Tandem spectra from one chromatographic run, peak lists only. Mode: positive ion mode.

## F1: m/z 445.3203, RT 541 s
strong (>30%): 445.3221
medium (5-30%): 443.4402
weak (<5%): 162.0889 219.8333 233.1186 234.1221 235.1442 238.9752 245.1041 258.2088 260.1382 267.1140 276.1703 277.1670 303.8667 312.1453 331.2601 332.2238 339.0909 340.0777 358.0964 365.0905 366.1144 369.0843 385.3643 387.2437 394.0851 399.2210 401.3824 405.4410 422.2859 442.2443 442.4120 443.1310 443.3010

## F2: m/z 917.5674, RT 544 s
strong (>30%): 579.2534 621.2648 639.2719 640.2761 917.5653
medium (5-30%): 465.2155 480.2417 503.2365 504.2419 518.2148 521.2359 545.2478 552.2640 561.2413 565.2379 566.2427 573.2262 578.2526 580.2565 581.2722 589.2313 590.2482 591.2371 605.2632 606.2634 607.2452 622.2627 623.2568 624.2602 638.2651 641.2488 899.5563 900.5563 915.5686
weak (<5%): 522.2471 523.2399

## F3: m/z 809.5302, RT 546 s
strong (>30%): 497.2964 569.3216 680.4346 681.4255 721.4410 809.5304
medium (5-30%): 239.2315 301.0800 315.0955 372.1646 377.2681 385.1745 387.1182 429.1650 457.1895 465.2035 498.2950 553.2946 570.3224 583.3317 597.3497 639.3922 640.4007 669.4210 679.4152 707.4205 709.4402 722.4489 723.4517 765.5415 791.5168 792.5180 793.5244 805.5215 806.5373 807.5239

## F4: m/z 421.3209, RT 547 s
strong (>30%): 421.3218
weak (<5%): 234.0929 261.1158 291.0808 292.1585 305.9929 318.2112 321.1404 343.1174 371.8204 387.2186 405.2485 419.2421 419.3380 419.6701

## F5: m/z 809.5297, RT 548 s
strong (>30%): 497.2928 681.4146 721.4379 791.5170 792.5161 805.5115 806.5325 807.5090 809.5383
medium (5-30%): 221.1111 243.0923 300.8739 313.2726 335.2050 336.2094 343.2119 373.1064 383.1650 415.2288 440.6638 491.2978 519.5270 569.3111 595.3298 616.4565 625.4007 631.4970 635.3705 669.4003 670.4009 679.4101 680.4321 682.4120 693.1722 721.9286 722.4391

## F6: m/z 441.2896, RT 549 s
strong (>30%): 441.2880
medium (5-30%): 315.1484
weak (<5%): 168.0760 191.0688 194.9478 195.1080 222.1360 223.0205 231.9618 242.2879 247.9968 259.1213 276.1703 278.1761 316.1563 323.0624 324.2895 328.1003 350.1552 381.0840 382.4167 392.0883 396.3536 428.2277 429.2308 438.2985 439.4336

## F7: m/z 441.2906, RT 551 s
strong (>30%): 441.2913
medium (5-30%): 315.1530 338.0937
weak (<5%): 232.0880 246.1231 255.1551 276.1776 286.0563 304.0446 316.1560 324.3584 326.3706 328.1119 329.1750 334.2370 354.0907 371.7466 372.1154 382.0802 387.2813 388.2855 389.3036 398.2086 403.0699 437.3107 438.3742 438.8676 439.1557 439.4553

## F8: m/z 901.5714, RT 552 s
strong (>30%): 563.2584 591.2519 592.2498 623.2753 901.5726
medium (5-30%): 485.2228 503.2364 513.2114 531.2351 532.2333 550.2457 559.2289 560.2303 564.2582 565.2581 593.2557 605.2321 622.2662 624.2791 625.2743 793.5251 869.5427 870.5402
weak (<5%): 459.1997 484.2233 504.2431 515.2315 541.2120 548.2340 549.2280 561.2298 590.2443 607.2398 871.5463 886.5458 898.2370

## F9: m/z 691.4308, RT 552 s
strong (>30%): 251.0878 691.4299
medium (5-30%): 205.0807 233.0775 269.0942 347.1424 519.2864 571.3817 579.3028 631.4053 632.4128 688.4706 689.4781
weak (<5%): 177.0861 187.0697 223.0875 252.0887 253.0923 284.1189 291.2548 308.1488 325.1636 326.1634 414.3491 459.2598 520.2867 521.3391 575.3431 576.3377 577.3420 628.4354 629.4392 635.3579 674.5631 687.4705 688.9859

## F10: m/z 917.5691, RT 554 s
strong (>30%): 565.2376 579.2496 639.2749 640.2757 917.5696
medium (5-30%): 465.2218 480.2397 503.2310 504.2410 521.2452 551.2567 552.2646 566.2379 580.2545 581.2614 607.2419 621.2582 622.2702 641.2720
weak (<5%): 479.2276 481.2507 522.2413 553.2689 564.2299 589.2266 590.2453 591.2481 605.2654 606.2477 608.2585 623.2490 638.2717 799.5453 899.5605 900.5520 915.5751

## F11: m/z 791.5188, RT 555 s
strong (>30%): 791.5186
medium (5-30%): 497.2991 535.2755
weak (<5%): 185.0372 216.9788 237.2200 257.2366 278.2080 290.1462 313.2635 317.2084 318.2096 330.2631 461.3754 498.3042 499.3374 508.1482 517.2827 536.2802 537.2839 538.2896 545.3582 551.3511 575.8091 589.4725 615.4669 617.4699 629.4582 631.4877 723.9585 725.8218 773.1622 787.5496 788.2707 788.5314 789.5165

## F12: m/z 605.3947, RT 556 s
strong (>30%): 605.3932
medium (5-30%): 225.0713 433.2449 493.2680 545.3678 546.3718
weak (<5%): 151.1295 179.0698 184.1451 189.0537 202.0880 207.0608 226.0793 227.0752 281.1360 282.8095 300.1429 313.2654 321.1253 322.1330 340.2893 343.2355 352.2339 377.1847 381.1409 432.2418 434.2465 489.3107 494.2769 505.4142 575.7632 594.4666 601.4499 602.1533 602.4340 603.4444

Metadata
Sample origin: Cyanobacteria
MS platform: microTOF LC
Preparation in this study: Crude extracts and 75% and 100% MeOH fractions after C8 chromatography; analysed by LC-MS on a microTOF LC instrument.
Study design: Extracts of freshwater cyanobacteria strains from a culture collection were profiled by LC-MS. Crude extracts and selected fractions (75% and 100% MeOH) after C8 chromatography were analysed. No explicit comparison is designed.
This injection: method: microTOF LC; material: culture extract; setting: freshwater
Project: Freshwater Cyanobacteria Crudes and Fractions University of Hawaii at Manoa
